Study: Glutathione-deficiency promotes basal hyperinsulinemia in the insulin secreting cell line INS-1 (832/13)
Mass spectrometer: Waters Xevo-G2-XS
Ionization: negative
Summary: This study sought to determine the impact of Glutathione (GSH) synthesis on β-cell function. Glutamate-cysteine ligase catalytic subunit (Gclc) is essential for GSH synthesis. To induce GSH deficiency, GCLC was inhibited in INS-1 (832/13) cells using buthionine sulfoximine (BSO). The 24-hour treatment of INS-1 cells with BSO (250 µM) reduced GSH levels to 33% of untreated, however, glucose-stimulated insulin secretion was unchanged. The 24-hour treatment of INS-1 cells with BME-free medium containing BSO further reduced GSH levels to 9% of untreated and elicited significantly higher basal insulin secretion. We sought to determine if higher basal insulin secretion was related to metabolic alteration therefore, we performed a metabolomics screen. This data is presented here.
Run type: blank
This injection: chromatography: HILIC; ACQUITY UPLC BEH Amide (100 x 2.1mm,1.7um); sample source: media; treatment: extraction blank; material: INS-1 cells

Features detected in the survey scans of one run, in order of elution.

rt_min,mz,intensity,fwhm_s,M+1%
0.54,397.234,1.4e4,3,-
0.54,617.360,1.2e4,3,-
0.54,530.253,1.2e4,3,48
0.54,219.081,8.7e3,4,-
0.54,387.150,8.6e3,4,-
0.54,334.155,7.1e3,4,-
0.54,381.240,7.1e3,4,-
0.54,546.255,4.8e3,3,-
0.54,533.278,4.0e3,4,-
0.54,210.075,3.9e3,4,-
0.54,485.376,3.1e4,1,-
0.54,561.486,2.8e4,1,40
0.54,409.405,2.7e4,2,-
0.54,406.166,2.6e4,3,35
0.54,729.534,1.4e4,1,59
0.54,183.012,1.1e4,3,-
0.54,349.272,1.1e4,1,-
0.54,523.291,8.9e3,3,-
0.54,181.023,7.8e3,7,-
0.54,479.220,5.7e3,6,-
0.54,346.274,4.9e3,2,-
0.54,595.452,4.6e3,2,-
0.54,450.259,4.5e3,2,-
0.54,759.415,4.5e3,4,-
0.54,425.257,4.4e3,4,-
0.54,585.302,4.4e3,3,-
0.54,695.561,4.2e3,3,-
0.54,354.137,3.9e3,3,-
0.54,544.259,3.8e3,3,-
0.54,378.174,3.7e3,3,-
0.55,367.358,3.2e4,2,-
0.55,323.220,2.1e4,2,22
0.55,206.027,2.1e4,1,-
0.55,465.464,2.0e4,2,-
0.55,295.266,1.8e4,4,22
0.55,661.383,1.5e4,2,-
0.55,258.243,1.5e4,2,-
0.55,701.503,1.4e4,2,-
0.55,339.328,1.1e4,3,-
0.55,553.402,1.1e4,2,39
